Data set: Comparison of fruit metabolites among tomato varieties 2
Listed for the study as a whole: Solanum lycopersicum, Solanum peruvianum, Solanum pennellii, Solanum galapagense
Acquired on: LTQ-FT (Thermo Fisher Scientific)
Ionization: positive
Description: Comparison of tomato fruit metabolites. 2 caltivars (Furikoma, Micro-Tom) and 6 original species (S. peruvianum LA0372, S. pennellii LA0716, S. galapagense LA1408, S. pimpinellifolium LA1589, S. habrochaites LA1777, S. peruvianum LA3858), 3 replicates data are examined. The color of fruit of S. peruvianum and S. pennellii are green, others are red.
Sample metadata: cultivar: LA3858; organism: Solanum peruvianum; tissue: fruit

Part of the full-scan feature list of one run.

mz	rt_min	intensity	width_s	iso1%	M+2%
341.251	39.33	5.0e3	13	-	-
486.431	39.36	1.4e4	10	-	-
143.118	39.39	6.1e3	17	-	-
758.586	39.43	3.0e4	136	45	-
198.185	39.43	1.0e4	36	-	-
266.233	39.46	3.2e4	40	-	-
758.598	39.46	1.3e4	219	-	-
381.036	39.49	2.1e4	8	-	-
142.098	39.49	1.9e4	29	-	-
382.030	39.49	1.5e4	29	-	-
812.421	39.49	9.6e3	50	-	-
810.383	39.52	1.4e4	46	59	-
760.561	39.52	1.1e4	75	-	-
541.616	39.61	1.1e4	33	-	-
394.313	39.61	9.0e3	16	-	-
520.348	39.64	1.5e4	14	-	-
380.042	39.64	7.4e3	56	-	-
235.208	39.64	4.0e3	10	-	-
309.998	39.66	1.9e4	54	-	-
756.573	39.66	7.8e3	17	-	-
609.310	39.66	6.3e3	59	-	-
381.036	39.69	2.3e4	12	-	-
710.485	39.69	8.9e3	14	-	-
236.186	39.69	8.4e3	45	-	-
1139.616	39.69	6.1e3	12	-	-
541.618	39.75	8.4e3	9	-	-
1102.664	39.75	7.2e3	19	-	-
327.272	39.78	1.1e4	50	-	-
745.558	39.78	1.1e4	19	-	-
610.213	39.78	8.0e3	147	-	-
843.456	39.78	7.7e3	13	-	-
611.276	39.78	7.1e3	11	-	-
341.251	39.78	6.3e3	13	-	-
382.030	39.84	1.5e4	44	-	-
811.401	39.84	1.1e4	25	-	-
309.998	39.87	1.8e4	28	-	-
239.212	39.90	1.0e4	32	-	-
540.956	39.90	7.3e3	20	-	-
758.508	39.90	5.5e3	15	-	-
540.939	39.93	1.4e4	40	-	-
143.118	39.93	6.0e3	13	-	-
378.020	39.93	4.8e3	31	-	-
454.287	39.96	3.3e4	11	-	-
142.098	39.96	1.8e4	15	-	-
770.571	39.96	1.0e4	17	-	-
308.001	39.99	1.7e4	18	-	-
818.414	40.02	1.4e4	73	89	-
1101.661	40.05	8.0e3	107	-	-
143.060	40.08	7.9e3	23	-	-
812.422	40.18	1.1e4	26	-	-
759.602	40.18	6.0e3	17	-	-
541.282	40.24	3.5e4	48	-	-
266.233	40.31	3.1e4	29	-	-
540.939	40.31	1.4e4	61	-	-
345.282	40.31	9.5e3	22	-	-
312.363	40.31	8.9e3	8	-	-
759.509	40.31	5.3e3	17	-	-
143.118	40.34	7.3e3	21	-	-
376.022	40.34	5.2e3	24	-	-
760.578	40.37	5.7e4	419	-	-
309.998	40.41	2.0e4	28	-	-
545.945	40.41	1.5e4	28	-	-
935.651	40.41	1.3e4	20	-	-
625.277	40.41	7.6e3	10	-	-
540.956	40.41	7.4e3	28	-	-
611.277	40.41	6.0e3	35	-	-
142.097	40.44	1.6e4	26	-	-
760.561	40.44	9.3e3	55	-	-
380.042	40.44	7.2e3	52	-	-
756.539	40.47	8.8e3	90	-	-
609.242	40.51	5.8e3	24	-	-
266.229	40.51	5.0e3	16	-	-
758.553	40.61	6.5e4	396	-	-
917.621	40.61	2.0e4	108	-	-
143.118	40.61	7.8e3	27	-	-
382.029	40.64	1.7e4	10	-	-
142.097	40.64	1.6e4	19	-	-
810.382	40.64	1.4e4	23	-	-
761.581	40.64	1.3e4	123	-	-
327.272	40.64	9.6e3	35	-	-
810.451	40.64	6.6e3	15	-	-
338.342	40.67	3.1e4	28	-	-
1119.728	40.67	2.9e4	485	-	-
249.206	40.67	2.8e4	12	-	-
1141.661	40.67	1.2e4	131	-	-
810.899	40.71	2.1e4	47	-	-
237.187	40.71	9.2e3	20	-	-
609.310	40.71	4.9e3	17	-	-
382.029	40.74	1.3e4	21	-	-
810.882	40.74	1.2e4	34	-	-
271.188	40.74	7.1e3	20	-	-
377.046	40.74	6.7e3	19	-	-
249.206	40.77	2.8e4	15	-	-
755.569	40.77	2.3e4	143	-	-
540.604	40.77	1.9e4	134	-	-
507.229	40.80	4.8e4	9	38	-
1115.505	40.80	1.9e4	7	-	-
811.402	40.80	9.5e3	21	-	-
759.740	40.80	5.2e3	23	-	-
239.212	40.83	9.6e3	61	-	-
266.233	40.86	3.1e4	40	-	-
1123.642	40.86	1.3e4	30	-	-
731.543	40.86	1.1e4	31	-	-
1120.733	40.86	9.8e3	48	-	-
710.486	40.86	8.6e3	35	-	-
540.621	40.92	9.9e3	24	-	-
235.186	40.92	5.8e3	15	-	-
338.342	40.95	5.3e4	17	-	-
1253.532	40.95	1.6e4	20	-	-
470.357	40.95	1.6e4	40	-	-
759.590	40.95	1.2e4	19	-	-
612.208	40.95	7.3e3	13	-	-
377.033	40.95	5.8e3	28	-	-
636.425	40.98	1.2e4	40	-	-
1119.690	40.98	4.9e3	13	-	-
934.648	41.02	1.6e4	111	-	-
611.278	41.02	5.7e3	17	-	-
381.036	41.05	2.3e4	15	-	-
469.348	41.08	8.7e3	68	-	-
235.176	41.08	8.5e3	36	-	-
1124.645	41.08	8.0e3	41	-	-
379.043	41.08	7.2e3	42	-	-
1139.614	41.08	6.8e3	32	-	-
311.222	41.11	3.4e4	7	-	-
328.248	41.11	1.8e4	9	-	-
709.482	41.14	2.2e4	250	-	-
919.496	41.14	1.9e4	11	-	-
382.029	41.17	1.7e4	20	-	-
540.956	41.17	5.4e3	11	-	-
810.381	41.23	1.3e4	53	-	-
818.917	41.23	9.5e3	7	-	-
759.603	41.23	5.9e3	45	-	-
610.296	41.32	9.9e3	16	-	-
770.572	41.32	9.4e3	19	-	-
810.883	41.32	7.4e3	16	-	-
782.551	41.32	6.7e3	22	-	-
756.557	41.35	5.0e4	252	-	-
810.397	41.35	2.4e4	189	-	-
593.515	41.35	1.4e4	79	-	-
758.586	41.37	3.1e4	72	37	-
730.541	41.37	2.6e4	150	-	-
381.036	41.37	2.4e4	16	-	-
808.588	41.37	1.1e4	25	-	-
338.342	41.40	6.2e4	37	23	-
1253.536	41.40	1.3e4	16	-	-
338.339	41.40	8.8e3	72	-	-
811.384	41.40	6.6e3	10	-	-
293.211	41.43	5.1e4	14	13	-
308.001	41.43	2.3e4	60	-	-
382.030	41.43	1.5e4	12	-	-
1101.660	41.43	7.3e3	35	-	-
235.174	41.46	6.9e3	18	-	-
759.557	41.52	3.0e4	415	-	-
284.201	41.52	2.8e4	9	-	-
266.191	41.52	1.3e4	11	-	-
698.485	41.52	9.5e3	19	-	-
345.282	41.52	8.6e3	30	-	-
143.118	41.55	9.0e3	21	-	-
311.995	41.55	8.0e3	12	-	-
376.023	41.55	5.7e3	14	-	-
935.651	41.58	5.8e3	19	-	-
441.373	41.61	1.9e4	39	-	-
540.938	41.61	1.4e4	41	-	-
470.358	41.64	1.3e4	18	-	-
760.559	41.64	7.0e3	21	-	-
545.945	41.70	1.8e4	12	-	-
1495.798	41.70	1.3e4	16	-	-
1120.732	41.73	9.2e3	16	-	-
327.272	41.76	1.2e4	44	-	-
810.936	41.78	8.9e3	10	-	-
1102.666	41.78	6.2e3	14	-	-
308.001	41.81	2.0e4	47	-	-
731.543	41.81	1.1e4	53	-	-
540.621	41.81	7.9e3	23	-	-
726.508	41.88	1.3e4	76	-	-
309.998	41.90	2.5e4	21	-	-
382.030	41.90	1.7e4	34	-	-
142.098	41.90	1.3e4	64	-	-
1101.696	41.93	5.8e4	1275	-	-
1118.685	41.93	9.6e3	31	-	-
697.483	41.96	1.9e4	93	-	-
541.616	41.96	1.3e4	46	-	-
760.561	41.96	1.0e4	9	-	-
236.178	41.96	9.1e3	26	-	-
610.296	41.96	7.4e3	15	-	-
266.233	41.99	2.8e4	72	-	-
235.182	42.02	3.9e4	13	-	-
744.555	42.02	2.9e4	211	-	-
818.917	42.02	1.4e4	77	-	-
756.537	42.02	9.6e3	32	-	-
381.036	42.06	2.4e4	65	-	-
309.998	42.06	1.7e4	24	-	-
239.212	42.06	1.1e4	15	-	-
758.508	42.06	4.4e3	15	-	-
249.206	42.09	2.7e4	46	-	-
731.543	42.09	1.3e4	38	-	-
877.611	42.12	3.3e4	39	-	-
757.560	42.12	2.5e4	230	-	-
812.422	42.12	9.4e3	29	-	-
541.274	42.18	9.1e3	36	-	-
